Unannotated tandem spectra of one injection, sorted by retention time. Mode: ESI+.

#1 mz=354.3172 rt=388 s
|质荷比|相对强度|
|---|---|
|332.3038|1000|
|354.3158|989|
|252.1199|914|
|331.3031|785|
|179.0121|752|
|313.2150|742|
|273.1557|699|
|209.0777|688|
|211.0834|667|
|111.0709|645|

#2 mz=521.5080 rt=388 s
|质荷比|相对强度|
|---|---|
|498.4876|1000|
|422.4741|763|
|298.9618|732|
|241.0684|619|
|171.1155|608|
|480.1879|608|
|299.9345|598|
|335.2350|546|
|397.8386|526|
|499.0024|474|

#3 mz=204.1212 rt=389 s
|质荷比|相对强度|
|---|---|
|204.1249|1000|
|101.0608|870|
|145.0358|707|
|181.0956|685|
|87.0459|630|
|135.1167|576|
|149.0200|576|
|97.9964|543|
|109.9881|478|
|187.1303|467|

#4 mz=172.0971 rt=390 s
|质荷比|相对强度|
|---|---|
|172.0947|1000|
|87.0469|536|
|159.0149|455|
|98.9750|394|
|93.0629|354|
|114.0874|131|

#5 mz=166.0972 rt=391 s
|质荷比|相对强度|
|---|---|
|166.0971|1000|
|124.0860|387|
|125.9866|387|
|84.9597|346|
|143.9944|206|
|125.0971|200|
|109.0767|190|
|125.0817|175|
|151.0885|175|
|153.0548|165|

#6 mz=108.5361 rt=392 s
|质荷比|相对强度|
|---|---|
|87.0784|1000|
|81.0331|838|
|90.9158|323|

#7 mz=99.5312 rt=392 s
|质荷比|相对强度|
|---|---|
|88.0234|1000|
|87.0005|905|
|97.0050|560|
|79.0003|381|

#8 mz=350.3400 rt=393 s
|质荷比|相对强度|
|---|---|
|350.3396|1000|
|289.9577|148|
|302.1940|125|
|85.1009|123|
|121.1001|121|
|164.9229|119|
|163.1582|117|
|170.1883|117|
|228.1034|115|
|263.2757|115|

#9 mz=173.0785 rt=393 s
|质荷比|相对强度|
|---|---|
|173.0809|1000|
|114.0959|928|
|87.0476|552|
|133.9659|512|
|122.0603|504|
|137.0952|464|
|132.8889|272|
|131.9280|240|
|109.0975|128|

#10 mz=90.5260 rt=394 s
|质荷比|相对强度|
|---|---|
|88.0232|1000|
|79.0180|459|
|78.9844|273|

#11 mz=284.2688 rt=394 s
|质荷比|相对强度|
|---|---|
|97.0629|1000|
|213.1818|825|
|265.2564|680|
|209.1876|660|
|214.2436|622|
|167.1389|592|
|83.0826|583|
|125.0938|543|
|139.1128|543|
|260.0674|534|

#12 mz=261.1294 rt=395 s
|质荷比|相对强度|
|---|---|
|261.1300|1000|
|246.7786|169|
|183.1320|155|
|176.9881|150|
|245.0700|147|
|221.0216|144|
|169.1886|141|
|185.0987|138|
|198.1925|133|
|202.1304|133|

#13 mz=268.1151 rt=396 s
|质荷比|相对强度|
|---|---|
|186.1152|1000|
|268.1147|820|
|172.0974|769|
|164.1018|684|
|203.1411|624|
|101.0653|556|
|197.1331|556|
|212.0666|547|
|249.0826|530|
|123.1192|513|

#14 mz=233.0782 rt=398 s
|质荷比|相对强度|
|---|---|
|233.0776|1000|
|172.0977|315|
|218.0846|294|
|179.0759|280|
|215.0913|219|
|197.1275|208|
|173.1030|194|
|133.1113|186|
|192.0082|186|
|192.9543|179|

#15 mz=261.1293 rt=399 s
|质荷比|相对强度|
|---|---|
|261.1288|1000|
|195.1034|206|
|93.0725|151|
|129.0528|124|
|138.1028|124|
|125.0371|112|
|163.0135|112|
|219.1222|103|
|138.1214|48|

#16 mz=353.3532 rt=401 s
|质荷比|相对强度|
|---|---|
|353.3536|1000|
|313.2979|418|
|331.3049|377|
|313.1958|249|
|89.0393|223|
|331.2066|223|
|125.9659|214|
|351.3437|214|
|334.9366|187|
|111.1212|178|

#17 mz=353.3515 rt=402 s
|质荷比|相对强度|
|---|---|
|353.3516|1000|
|131.0867|225|
|332.3052|188|
|351.3503|164|
|295.1983|155|
|331.3026|153|
|145.1005|151|
|210.2321|138|
|97.1029|133|
|99.0630|133|

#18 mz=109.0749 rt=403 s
|质荷比|相对强度|
|---|---|
|99.0166|1000|
|87.0024|802|
|96.0186|802|
|109.0764|692|
|90.9044|670|
|97.0265|604|
|97.9944|517|
|96.1005|77|

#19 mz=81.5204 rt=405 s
|质荷比|相对强度|
|---|---|
|79.0186|1000|

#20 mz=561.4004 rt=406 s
|质荷比|相对强度|
|---|---|
|561.3936|1000|
|481.5485|384|
|337.1236|339|
|541.4572|322|
|480.9946|299|
|518.9847|282|
|224.0798|277|
|495.2437|277|
|558.2965|277|
|219.0724|271|

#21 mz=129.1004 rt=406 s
|质荷比|相对强度|
|---|---|
|129.1028|1000|
|87.0451|432|
|93.0936|68|

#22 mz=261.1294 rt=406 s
|质荷比|相对强度|
|---|---|
|261.1316|1000|
|184.1020|112|
|126.0730|99|
|185.1069|99|
|217.0758|90|
|183.0945|89|
|243.0977|87|
|147.1192|85|
|180.1124|85|
|200.0105|80|

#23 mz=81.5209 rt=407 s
|质荷比|相对强度|
|---|---|
|79.0180|1000|

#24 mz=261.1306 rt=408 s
|质荷比|相对强度|
|---|---|
|261.1314|1000|
|109.0664|178|
|161.1532|148|
|197.0104|145|
|97.9905|129|
|188.0398|126|
|203.0332|126|
|143.9962|79|
|221.9982|63|

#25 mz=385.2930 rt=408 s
|质荷比|相对强度|
|---|---|
|385.2952|1000|
|199.1173|289|
|207.1303|289|
|155.0589|267|
|127.0056|258|
|343.1331|258|
|109.0622|249|
|283.1594|227|
|125.1283|213|
|271.0895|204|

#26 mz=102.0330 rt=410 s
|质荷比|相对强度|
|---|---|
|88.0229|1000|
|97.0255|270|
|79.0186|200|
|91.0296|139|
|100.0302|139|
|84.9579|99|
|81.0278|76|

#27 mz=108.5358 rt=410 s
|质荷比|相对强度|
|---|---|
|98.5144|1000|
|97.0266|379|
|81.0636|353|
|97.5162|233|
|79.3506|78|

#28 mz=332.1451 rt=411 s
|质荷比|相对强度|
|---|---|
|149.0593|1000|
|317.0899|516|
|289.0344|484|
|197.0356|468|
|150.0663|428|
|213.0929|428|
|245.0671|428|
|148.8340|421|
|330.1691|413|
|309.9542|381|

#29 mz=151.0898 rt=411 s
|质荷比|相对强度|
|---|---|
|110.0078|1000|
|80.0500|768|
|109.0747|634|
|131.9760|622|
|151.0862|598|
|133.0770|537|
|89.0618|500|
|110.0820|146|

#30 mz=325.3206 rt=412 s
|质荷比|相对强度|
|---|---|
|325.3228|1000|
|114.0939|416|
|308.9644|409|
|203.0248|403|
|296.1660|403|
|212.0957|383|
|119.0892|376|
|267.2765|376|
|289.0648|342|
|169.1008|329|

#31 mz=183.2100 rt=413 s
|质荷比|相对强度|
|---|---|
|167.1108|1000|
|106.0437|736|
|155.0686|736|
|85.1010|593|
|141.9561|593|
|84.9653|561|
|159.0201|549|
|97.9611|472|
|105.0306|472|
|162.0050|450|

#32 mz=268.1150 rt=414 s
|质荷比|相对强度|
|---|---|
|268.1158|1000|
|101.0589|591|
|173.1032|415|
|186.1115|409|
|128.9716|358|
|155.0612|312|
|211.2078|312|
|172.0898|301|
|98.9870|295|
|80.9455|290|

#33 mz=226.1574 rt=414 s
|质荷比|相对强度|
|---|---|
|226.1591|1000|
|151.0910|436|
|150.9957|417|
|183.1080|410|
|143.9581|372|
|186.9564|359|
|221.1549|359|
|169.1914|353|
|203.1379|340|
|150.9738|276|

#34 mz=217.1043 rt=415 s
|质荷比|相对强度|
|---|---|
|217.1024|1000|
|158.0814|485|
|207.0217|396|
|128.9874|385|
|99.0345|361|
|139.0789|331|
|129.0167|325|
|202.1391|314|
|152.0334|308|
|171.0948|308|

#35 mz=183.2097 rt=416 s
|质荷比|相对强度|
|---|---|
|105.0358|1000|
|127.1469|637|
|144.0060|550|
|85.0977|538|
|171.0533|513|
|125.0661|488|
|141.9613|425|
|113.9644|262|

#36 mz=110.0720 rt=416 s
|质荷比|相对强度|
|---|---|
|98.0142|1000|
|99.0127|718|
|110.0720|529|

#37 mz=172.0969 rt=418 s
|质荷比|相对强度|
|---|---|
|172.0993|1000|
|155.1082|705|
|151.1814|523|
|158.9900|500|
|147.9911|489|
|87.0432|477|
|113.9665|455|
|90.9044|420|
|114.0939|375|

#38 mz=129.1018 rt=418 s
|质荷比|相对强度|
|---|---|
|129.1006|1000|
|89.0262|580|

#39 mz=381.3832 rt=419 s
|质荷比|相对强度|
|---|---|
|381.3832|1000|
|251.0856|597|
|260.0227|597|
|212.0928|509|
|297.1555|491|
|319.1502|456|
|301.1928|412|
|322.2049|404|
|331.2067|404|
|212.1420|395|

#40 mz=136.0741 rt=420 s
|质荷比|相对强度|
|---|---|
|136.0757|1000|
|105.0469|460|
|126.0396|431|
|116.9810|139|

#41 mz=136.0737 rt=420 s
|质荷比|相对强度|
|---|---|
|136.0717|1000|
|127.1357|318|

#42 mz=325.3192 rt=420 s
|质荷比|相对强度|
|---|---|
|97.1010|1000|
|217.0729|843|
|247.2505|843|
|285.2836|815|
|125.0571|700|
|211.0806|700|
|313.2074|629|
|303.1904|600|
|236.9895|586|
|266.9579|557|

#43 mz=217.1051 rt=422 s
|质荷比|相对强度|
|---|---|
|217.1045|1000|
|172.0974|203|
|189.0443|203|
|189.9311|199|
|158.0774|196|
|158.0961|171|
|136.0682|154|
|175.1046|115|
|200.0891|80|

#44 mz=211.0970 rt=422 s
|质荷比|相对强度|
|---|---|
|149.0604|1000|
|209.1150|704|
|130.0894|561|
|127.9686|531|
|169.0851|510|
|169.1938|479|
|195.1228|469|
|185.9870|439|
|170.0923|428|
|95.0896|398|

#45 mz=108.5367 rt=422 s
|质荷比|相对强度|
|---|---|
|97.5148|1000|
|98.5146|862|
|98.5364|345|

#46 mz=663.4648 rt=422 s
|质荷比|相对强度|
|---|---|
|663.4587|1000|
|661.3521|270|
|402.9386|246|
|661.8890|210|
|323.8913|206|
|333.1233|206|
|330.2520|202|
|172.0974|187|
|245.1509|187|
|337.1087|182|

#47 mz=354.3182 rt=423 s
|质荷比|相对强度|
|---|---|
|354.3168|1000|
|331.3008|677|
|240.0815|406|
|147.0820|347|
|332.3004|347|
|196.1044|323|
|313.2939|311|
|254.1063|271|
|97.1029|239|
|285.0997|239|

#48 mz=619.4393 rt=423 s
|质荷比|相对强度|
|---|---|
|619.4433|1000|
|361.2311|139|
|295.1948|131|
|307.1566|125|
|338.1535|121|
|337.1043|113|
|500.1489|109|
|135.0012|105|
|517.1787|103|
|601.4491|101|

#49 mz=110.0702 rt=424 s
|质荷比|相对强度|
|---|---|
|110.0703|1000|
|101.0508|702|
|88.0253|692|
|98.0062|154|

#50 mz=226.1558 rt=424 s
|质荷比|相对强度|
|---|---|
|226.1541|1000|
|101.9542|426|
|120.0784|392|
|221.1505|378|
|212.1448|358|
|119.0826|344|
|183.1063|324|
|173.1292|318|
|178.9988|318|
|161.9719|311|

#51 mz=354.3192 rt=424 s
|质荷比|相对强度|
|---|---|
|331.3028|1000|
|354.3195|415|
|117.0748|212|
|240.1186|184|
|314.2322|179|
|208.8623|166|
|320.3233|161|
|313.2870|153|
|75.0243|150|
|216.1132|150|

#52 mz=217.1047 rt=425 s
|质荷比|相对强度|
|---|---|
|217.1058|1000|
|194.0912|169|
|144.1012|152|
|190.1066|130|
|197.0718|126|
|175.0311|121|
|200.9480|109|
|177.0729|101|
|200.1033|94|
|149.0888|87|

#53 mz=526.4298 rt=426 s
|质荷比|相对强度|
|---|---|
|509.4069|1000|
|327.2060|567|
|133.0875|439|
|526.4370|399|
|194.0800|392|
|444.1756|365|
|487.1840|365|
|408.1276|338|
|413.2607|338|
|217.0670|331|

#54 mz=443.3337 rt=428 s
|质荷比|相对强度|
|---|---|
|443.3353|1000|
|213.0956|90|
|441.3223|80|
|329.2410|79|
|322.8509|69|
|172.1015|65|
|165.0531|63|
|313.2107|63|
|419.2843|61|
|115.0834|59|

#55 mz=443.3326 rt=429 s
|质荷比|相对强度|
|---|---|
|443.3345|1000|
|228.0673|151|
|249.1077|114|
|233.0807|103|
|402.3362|103|
|311.2609|101|
|271.1189|99|
|145.0717|95|
|331.2065|95|
|403.2021|90|

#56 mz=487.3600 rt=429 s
|质荷比|相对强度|
|---|---|
|487.3627|1000|
|229.0713|419|
|285.1736|319|
|444.3682|312|
|439.2115|306|
|365.1260|288|
|376.0413|275|
|238.1170|269|
|253.1057|262|
|322.0548|250|

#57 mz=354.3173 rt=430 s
|质荷比|相对强度|
|---|---|
|331.3036|1000|
|354.3185|440|
|332.3082|256|
|172.0921|239|
|313.2976|208|
|331.1811|177|
|295.2391|175|
|333.3069|164|
|313.1924|158|
|294.0685|140|

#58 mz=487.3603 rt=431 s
|质荷比|相对强度|
|---|---|
|487.3546|1000|
|254.0997|957|
|485.1300|724|
|485.0928|561|
|259.1799|509|
|173.0794|483|
|345.0986|483|
|373.7200|483|
|325.2560|474|
|358.1917|466|

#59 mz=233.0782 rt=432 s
|质荷比|相对强度|
|---|---|
|233.0774|1000|
|87.0468|269|
|173.0951|200|
|175.0336|183|
|211.1324|177|
|86.0941|171|
|149.9395|166|
|185.0526|163|
|165.0301|151|
|172.0556|146|

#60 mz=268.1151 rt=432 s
|质荷比|相对强度|
|---|---|
|229.2132|1000|
|172.0971|959|
|186.1113|901|
|93.0705|648|
|227.1524|565|
|101.0628|541|
|85.0972|508|
|98.9849|500|
|229.7518|451|
|151.1128|443|

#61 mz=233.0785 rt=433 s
|质荷比|相对强度|
|---|---|
|233.0766|1000|
|172.0955|242|
|87.0424|184|
|173.1014|124|
|187.0269|113|
|151.9793|111|
|227.0926|82|
|216.1131|76|
|217.1109|67|
|230.7958|53|

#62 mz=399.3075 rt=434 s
|质荷比|相对强度|
|---|---|
|399.3068|1000|
|249.1517|330|
|135.0012|319|
|152.0308|298|
|155.0808|287|
|177.1072|287|
|262.1106|287|
|315.2938|287|
|206.1043|277|
|367.3710|261|

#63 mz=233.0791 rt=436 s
|质荷比|相对强度|
|---|---|
|233.0811|1000|
|172.0961|382|
|140.8288|168|
|158.0862|168|
|183.9995|146|
|214.1361|132|
|124.0874|124|
|148.0927|124|
|154.1711|121|
|173.0986|118|

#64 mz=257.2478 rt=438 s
|质荷比|相对强度|
|---|---|
|117.0950|1000|
|228.1156|764|
|97.0932|640|
|215.1274|607|
|224.1512|584|
|126.0999|573|
|173.1581|573|
|145.1221|539|
|203.1608|528|
|174.0986|506|

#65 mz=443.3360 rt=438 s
|质荷比|相对强度|
|---|---|
|443.3357|1000|
|368.3513|266|
|441.3228|266|
|157.9563|262|
|186.1526|262|
|374.2279|262|
|202.1108|253|
|207.2105|249|
|157.0854|245|
|167.1390|245|

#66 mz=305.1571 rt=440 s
|质荷比|相对强度|
|---|---|
|305.1574|1000|
|222.1286|272|
|172.0949|268|
|228.0285|259|
|264.1974|254|
|240.9913|214|
|168.0141|210|
|287.1850|196|
|141.0601|192|
|189.1566|188|

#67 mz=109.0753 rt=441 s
|质荷比|相对强度|
|---|---|
|98.5122|1000|
|109.0779|829|
|98.0137|496|

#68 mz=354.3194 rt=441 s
|质荷比|相对强度|
|---|---|
|331.3017|1000|
|338.3406|575|
|354.3148|558|
|313.2880|345|
|332.3061|297|
|113.0803|254|
|97.1030|244|
|212.0899|205|
|115.0579|176|
|151.1472|174|

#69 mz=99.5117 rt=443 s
|质荷比|相对强度|
|---|---|
|88.0254|1000|
|97.0090|200|

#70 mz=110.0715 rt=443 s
|质荷比|相对强度|
|---|---|
|110.0736|1000|
|87.0033|613|
|98.0132|500|
|92.0473|453|
|90.9461|311|
|100.8691|264|
|90.9746|208|
|100.1117|179|
|99.0087|170|

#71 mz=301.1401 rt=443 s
|质荷比|相对强度|
|---|---|
|301.1391|1000|
|200.1146|401|
|186.0603|395|
|152.0627|388|
|143.0316|374|
|161.0144|354|
|115.0899|320|
|181.1225|306|
|299.1467|299|
|239.2414|272|

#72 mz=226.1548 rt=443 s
|质荷比|相对强度|
|---|---|
|105.0357|1000|
|119.0892|865|
|169.0904|851|
|125.0838|824|
|207.1392|797|
|108.0059|783|
|163.1533|716|
|81.0653|635|
|167.9162|622|
|149.0645|594|

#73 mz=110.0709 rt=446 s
|质荷比|相对强度|
|---|---|
|110.0701|1000|
|87.0042|434|

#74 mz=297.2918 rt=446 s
|质荷比|相对强度|
|---|---|
|257.2452|1000|
|275.2547|972|
|149.1106|574|
|153.1335|546|
|200.1342|537|
|297.2905|481|
|125.1327|463|
|175.1441|463|
|177.0094|463|
|181.1518|463|

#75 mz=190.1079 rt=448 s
|质荷比|相对强度|
|---|---|
|190.1055|1000|
|130.0899|406|
|87.0407|302|
|88.0757|232|
|148.0868|192|
|108.0575|162|
|175.1074|156|
|131.0867|152|
|171.0974|101|

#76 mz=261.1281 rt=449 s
|质荷比|相对强度|
|---|---|
|261.1314|1000|
|207.1189|179|
|135.1168|156|
|186.1417|147|
|245.1635|147|
|99.0404|145|
|221.1873|124|
|186.1091|121|
|216.1132|121|
|223.0571|118|

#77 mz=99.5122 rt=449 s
|质荷比|相对强度|
|---|---|
|88.0049|1000|
|97.0266|484|

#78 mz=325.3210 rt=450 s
|质荷比|相对强度|
|---|---|
|268.2785|1000|
|325.3205|562|
|167.1467|401|
|163.1482|350|
|205.0781|350|
|208.2536|328|
|133.0907|299|
|283.1862|299|
|206.0844|292|
|228.1666|292|

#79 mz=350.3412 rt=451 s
|质荷比|相对强度|
|---|---|
|350.3445|1000|
|252.1105|526|
|195.1813|500|
|123.1193|465|
|333.2869|465|
|280.1665|456|
|208.0614|447|
|293.1932|438|
|189.1703|430|
|306.3141|430|

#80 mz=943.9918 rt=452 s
|质荷比|相对强度|
|---|---|
|943.9927|1000|
|415.0007|745|
|456.2958|623|
|630.2718|623|
|521.2155|561|
|699.0093|531|
|249.0483|510|
|498.1104|510|
|868.6075|490|
|930.2341|469|

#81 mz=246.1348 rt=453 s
|质荷比|相对强度|
|---|---|
|101.0569|1000|
|186.1108|899|
|172.0985|788|
|212.1477|727|
|203.1409|687|
|87.0599|677|
|204.9244|657|
|221.1454|616|
|205.1293|606|
|207.1389|505|

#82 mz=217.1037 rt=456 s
|质荷比|相对强度|
|---|---|
|217.1068|1000|
|158.0793|318|
|183.0942|273|
|136.1145|193|
|141.0528|174|
|133.0722|159|
|201.1225|155|
|177.1151|148|
|135.1513|140|
|159.0875|140|

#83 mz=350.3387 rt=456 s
|质荷比|相对强度|
|---|---|
|350.3412|1000|
|177.1706|706|
|154.0598|671|
|266.1948|635|
|285.1801|624|
|139.0388|588|
|225.1939|588|
|233.1059|588|
|330.0928|565|
|293.0941|541|

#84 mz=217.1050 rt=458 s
|质荷比|相对强度|
|---|---|
|217.1051|1000|
|158.0799|423|
|143.0529|307|
|145.0813|273|
|157.0853|206|
|175.1046|202|
|134.0718|191|
|161.0900|165|
|113.9621|161|
|173.0768|161|

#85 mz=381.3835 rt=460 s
|质荷比|相对强度|
|---|---|
|379.3694|1000|
|381.3839|696|
|366.2059|616|
|245.1790|568|
|182.1004|528|
|240.1555|496|
|359.2538|480|
|131.0571|472|
|157.0131|440|
|281.0656|400|

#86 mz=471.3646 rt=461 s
|质荷比|相对强度|
|---|---|
|471.3666|1000|
|304.0112|161|
|204.0202|159|
|426.3405|159|
|312.6691|147|
|133.9820|137|
|280.1097|133|
|469.2673|133|
|212.0984|130|
|357.1503|128|

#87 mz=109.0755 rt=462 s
|质荷比|相对强度|
|---|---|
|109.0747|1000|
|75.5141|378|
|98.5107|232|

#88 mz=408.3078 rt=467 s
|质荷比|相对强度|
|---|---|
|221.1718|1000|
|250.1789|993|
|266.1783|897|
|406.3298|671|
|94.0252|473|
|305.1005|445|
|391.1646|438|
|157.1350|425|
|362.3464|411|
|328.1667|404|

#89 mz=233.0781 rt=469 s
|质荷比|相对强度|
|---|---|
|233.0792|1000|
|172.0947|721|
|87.0453|359|
|173.1030|245|
|112.0746|199|
|158.0836|178|
|193.1062|178|
|216.1042|156|
|174.0748|150|
|173.0837|141|

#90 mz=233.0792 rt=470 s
|质荷比|相对强度|
|---|---|
|233.0794|1000|
|172.0954|480|
|87.0460|391|
|174.1038|376|
|175.0626|197|
|107.9624|179|
|176.0927|158|
|86.0942|143|
|174.0697|133|
|121.1045|125|

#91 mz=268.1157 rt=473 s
|质荷比|相对强度|
|---|---|
|268.1171|1000|
|186.1091|675|
|172.0984|306|
|187.1195|215|
|101.0618|196|
|114.0896|144|
|230.1259|144|
|238.1608|144|
|229.2099|139|
|111.0814|136|

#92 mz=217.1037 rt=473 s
|质荷比|相对强度|
|---|---|
|217.1048|1000|
|124.0919|271|
|153.0746|267|
|144.1060|246|
|157.0755|221|
|160.0547|196|
|95.0897|179|
|133.9292|179|
|177.0968|175|
|158.0800|171|

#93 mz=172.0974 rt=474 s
|质荷比|相对强度|
|---|---|
|172.0998|1000|
|153.0574|638|
|126.0464|486|
|87.0401|448|

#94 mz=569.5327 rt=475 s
|质荷比|相对强度|
|---|---|
|569.5311|1000|
|337.1019|481|
|527.9781|377|
|154.9498|323|
|255.9068|323|
|292.9722|323|
|99.0405|301|
|272.9425|301|
|338.1085|295|
|132.9876|290|

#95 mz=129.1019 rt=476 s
|质荷比|相对强度|
|---|---|
|129.1010|1000|
|88.0832|170|
|93.9551|141|

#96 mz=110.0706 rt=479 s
|质荷比|相对强度|
|---|---|
|106.0109|1000|
|100.9749|875|

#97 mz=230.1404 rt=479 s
|质荷比|相对强度|
|---|---|
|172.0977|1000|
|87.0469|540|
|130.0861|466|
|230.1383|449|
|212.1390|364|
|172.1287|341|
|190.9051|301|
|184.8851|278|
|202.1389|261|
|173.0874|193|

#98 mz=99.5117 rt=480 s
|质荷比|相对强度|
|---|---|
|99.5139|1000|

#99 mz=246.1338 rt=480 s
|质荷比|相对强度|
|---|---|
|124.0865|1000|
|160.0471|615|
|186.1141|615|
|230.0626|556|
|204.1510|521|
|129.9420|487|
|140.1266|461|
|136.0799|453|
|161.0901|453|
|107.9698|419|

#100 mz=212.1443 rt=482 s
|质荷比|相对强度|
|---|---|
|212.1443|1000|
|105.0357|784|
|123.1171|735|
|149.0673|520|
|135.1030|510|
|180.9968|431|
|171.0989|422|
|195.0980|412|
|195.1230|304|

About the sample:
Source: Homo sapiens
MS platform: maXis (Bruker Daltonics maXis series)
Preparation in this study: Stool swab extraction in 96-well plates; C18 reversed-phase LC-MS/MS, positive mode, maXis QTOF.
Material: human stool
Dataset: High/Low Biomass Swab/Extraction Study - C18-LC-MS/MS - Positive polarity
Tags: HighBiomass, LowBiomass
